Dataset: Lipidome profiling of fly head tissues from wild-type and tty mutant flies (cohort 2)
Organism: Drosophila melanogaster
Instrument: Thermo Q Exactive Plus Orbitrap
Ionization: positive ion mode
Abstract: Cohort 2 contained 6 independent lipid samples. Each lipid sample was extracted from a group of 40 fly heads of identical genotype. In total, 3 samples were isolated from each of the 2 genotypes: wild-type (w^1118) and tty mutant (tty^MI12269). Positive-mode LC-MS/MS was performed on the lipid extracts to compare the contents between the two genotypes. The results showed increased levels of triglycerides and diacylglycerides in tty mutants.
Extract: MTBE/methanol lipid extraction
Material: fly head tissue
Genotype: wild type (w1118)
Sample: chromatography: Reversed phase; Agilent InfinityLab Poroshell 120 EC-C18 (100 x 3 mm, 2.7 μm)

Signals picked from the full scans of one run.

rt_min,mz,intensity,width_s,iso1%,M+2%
6.57,769.540,7.7e6,10,-,-
6.57,421.316,2.5e6,16,-,-
6.58,414.214,1.4e6,16,25,10
6.59,393.285,1.7e8,14,24,2
6.59,376.259,4.2e7,13,22,2
6.60,463.363,6.9e7,16,28,4
6.60,477.379,6.4e7,16,29,4
6.60,398.240,1.9e7,16,25,3
6.60,768.537,1.7e7,10,-,-
6.60,773.492,1.1e7,9,45,12
6.60,751.510,3.4e6,9,48,13
6.60,770.543,1.9e6,10,-,-
6.60,838.615,1.3e6,11,-,-
6.62,449.348,2.7e6,17,-,-
7.34,337.104,3.2e6,51,20,2
7.47,304.300,1.3e6,13,-,-
7.54,590.206,1.3e6,25,34,-
7.67,387.193,1.9e6,12,-,-
7.68,409.174,2.3e6,12,21,2
7.69,474.297,1.3e6,11,-,-
8.06,452.869,2.1e6,22,-,-
8.06,430.888,1.3e6,22,-,-
8.06,454.866,1.7e6,23,-,-
8.09,595.287,2.5e6,17,31,8
8.09,577.276,2.2e6,17,-,-
8.13,365.135,1.1e7,19,21,2
8.16,520.266,1.6e7,18,-,-
8.16,343.153,6.5e6,20,22,2
8.16,430.258,5.0e6,19,30,-
8.16,360.180,4.0e6,19,-,-
8.16,444.274,1.7e6,19,-,-
8.19,372.310,5.6e6,12,24,3
8.19,521.270,4.2e6,18,-,-
8.19,542.248,2.7e6,18,-,-
8.19,553.276,2.6e6,16,29,5
8.19,571.287,2.5e6,17,30,-
8.29,496.266,2.1e6,18,25,-
8.32,620.436,1.2e6,13,-,-
8.32,422.326,2.2e6,11,29,-
8.32,483.271,1.3e6,15,-,-
8.36,576.410,1.6e6,12,-,-
8.38,511.224,2.1e6,11,31,5
8.38,313.234,1.5e6,19,17,-
8.41,533.205,2.4e6,13,33,7
8.41,337.273,1.8e6,21,23,-
8.44,532.383,1.7e6,11,30,7
8.45,383.203,5.7e7,17,21,2
8.45,448.326,2.3e7,15,24,3
8.45,398.326,9.6e6,14,25,-
8.45,597.302,9.5e6,16,30,-
8.45,462.342,8.5e6,15,28,4
8.45,399.250,3.9e6,12,19,-
8.45,619.284,3.7e6,15,30,-
8.45,399.177,3.4e6,16,-,-
8.45,465.206,2.1e6,16,-,-
8.45,614.329,1.8e6,15,32,-
8.45,486.355,1.4e6,11,25,-
8.45,745.423,1.3e6,12,18,-
8.45,361.221,6.0e7,15,20,2
8.45,406.279,2.5e6,15,21,-
8.47,378.248,3.7e7,15,20,2
8.47,743.417,1.1e7,13,42,-
8.47,579.292,7.7e6,16,32,-
8.51,301.140,2.8e6,19,19,-
8.51,434.310,1.6e6,17,-,-
8.51,405.185,1.2e6,16,-,-
8.53,522.282,3.1e7,17,27,-
8.57,468.308,1.8e7,12,-,-
8.57,544.264,4.7e6,17,-,-
8.57,524.288,1.3e6,17,17,-
8.60,490.290,7.7e6,14,24,4
8.60,469.311,4.4e6,12,15,-
8.60,509.287,2.6e6,13,26,4
8.60,730.530,1.6e6,12,-,-
8.66,448.243,1.3e6,11,27,-
8.67,426.261,1.0e7,11,-,-
8.70,518.323,1.9e7,12,29,5
8.70,540.305,9.5e6,15,30,-
8.70,555.292,3.1e6,15,26,6
8.70,573.302,2.9e6,15,29,-
8.70,427.264,2.2e6,13,12,-
8.70,686.503,1.8e6,12,40,-
8.71,313.177,1.8e6,7,21,10
8.76,642.477,2.4e6,13,42,-
8.76,498.281,2.0e6,17,-,-
8.77,476.276,8.7e7,11,-,-
8.77,424.341,2.3e7,12,25,3
8.77,498.258,9.9e6,11,24,4
8.79,477.280,2.2e7,11,14,-
8.82,532.279,4.1e6,14,27,-
8.83,494.323,1.3e8,12,27,4
8.83,516.305,6.9e7,14,27,-
8.83,598.451,2.6e6,13,-,-
8.83,485.286,1.7e6,13,25,-
8.85,518.312,3.2e6,14,-,-
8.90,452.276,1.3e8,12,24,3
8.90,474.258,1.4e7,13,24,-
8.90,581.307,4.0e6,16,-,-
8.90,599.318,3.9e6,16,32,8
8.90,903.545,2.5e6,8,63,16
8.90,927.545,2.0e6,7,51,-
8.90,967.574,1.5e6,6,54,-
8.90,399.271,1.3e6,10,-,-
8.92,621.300,1.3e6,17,-,-
8.94,403.232,1.0e7,11,21,-
8.94,554.425,2.3e6,11,-,-
8.97,524.297,2.0e7,16,26,4
8.97,425.214,6.2e6,11,21,-
8.97,490.337,3.0e6,9,-,-
8.97,546.279,2.7e6,16,-,-
8.97,355.245,1.5e6,9,19,-
9.02,400.341,3.4e7,10,27,3
9.02,482.323,7.0e6,10,25,-
9.02,504.305,4.2e6,9,30,6
9.03,323.219,4.2e6,12,21,-
9.05,337.273,2.4e6,17,27,-
9.05,929.561,2.3e6,7,-,-
9.05,510.400,2.0e6,12,31,4
9.09,304.248,1.1e7,14,19,-
9.09,309.203,6.5e6,13,21,-
9.10,505.326,1.4e6,23,-,-
9.11,558.295,6.2e6,17,28,-
9.11,624.323,2.3e6,10,36,6
9.11,301.237,2.3e6,16,21,-
9.11,440.276,1.9e6,11,24,-
9.12,542.321,1.0e8,17,29,5
9.13,520.339,2.2e8,14,30,5
9.13,1061.652,4.3e6,7,59,20
9.13,1039.671,1.4e6,10,-,-
9.16,504.323,3.8e6,25,-,-
9.20,466.373,1.5e6,12,-,-
9.22,478.292,3.8e8,13,26,4
9.22,955.576,1.8e7,9,52,16
9.22,1019.605,5.9e6,10,53,20
9.22,997.624,2.4e6,9,60,-
9.22,428.364,1.4e6,11,-,-
9.23,500.274,3.9e7,13,26,-
9.23,508.339,4.2e6,12,29,6
9.25,977.559,2.7e6,11,57,-
9.25,460.281,1.4e6,12,-,-
9.26,426.357,3.0e7,12,27,-
9.26,530.321,2.1e6,13,-,-
9.26,311.219,1.5e6,15,25,-
9.27,516.248,1.8e6,11,-,-
9.29,312.362,1.4e6,12,-,-
9.31,502.280,1.4e6,13,-,-
9.34,466.292,4.6e6,12,27,4
9.34,522.256,2.3e6,18,-,-
9.37,995.606,2.4e6,7,56,-
9.41,1013.653,2.5e6,6,60,23
9.41,496.339,1.6e8,13,27,4
9.41,518.321,8.0e7,14,27,4
9.41,534.295,4.6e6,14,28,7
9.41,600.324,1.5e6,12,-,-
9.41,601.335,1.2e6,14,-,-
9.49,931.577,2.0e6,6,49,-
9.52,971.606,2.3e6,7,60,19
9.53,454.292,1.7e8,12,25,4
9.53,907.577,5.0e6,8,45,13
9.53,436.282,1.5e6,13,-,-
9.54,476.274,2.1e7,13,24,-
9.54,498.256,1.4e6,13,-,-
9.55,526.313,3.9e6,16,-,-
9.58,339.289,1.7e6,19,-,-
9.59,551.380,3.4e6,16,-,-
9.59,530.402,1.6e6,14,-,-
9.63,522.355,1.4e8,13,29,5
9.63,544.336,7.6e7,16,29,-
9.63,303.252,8.9e6,11,-,-
9.63,529.398,6.5e6,14,-,-
9.63,997.621,1.9e6,15,-,-
9.64,320.279,3.2e6,10,20,-
9.64,1065.684,1.7e6,10,57,-
9.64,626.339,1.3e6,11,29,8
9.66,325.234,1.5e7,13,-,-
9.66,560.310,4.2e6,15,28,7
9.66,546.343,3.5e6,15,-,-
9.66,304.256,1.6e6,11,-,-
9.67,510.355,3.6e6,20,28,-
9.67,413.319,1.5e6,15,-,-
9.67,341.208,1.3e6,15,-,-
9.68,326.238,2.8e6,14,8,-
9.69,532.337,2.1e6,19,-,-
9.73,933.592,2.9e6,8,51,22
9.74,480.308,2.6e8,13,26,-
9.74,960.611,5.3e6,8,-,-
9.74,1023.637,3.5e6,7,52,20
9.75,462.296,1.4e6,23,27,-
9.77,959.608,1.0e7,10,-,-
9.77,981.590,1.8e6,10,-,-
9.77,961.614,1.6e6,9,21,-
9.77,370.295,1.4e6,12,25,-
9.77,518.264,1.4e6,12,-,-
9.78,502.290,3.0e7,14,25,-
9.78,482.313,1.2e7,13,11,-
9.78,315.174,1.9e6,12,-,-
9.81,375.250,2.6e6,14,26,-
9.82,524.272,1.9e6,19,-,-
9.86,330.271,1.9e6,12,-,-
9.89,428.373,4.0e6,10,26,4
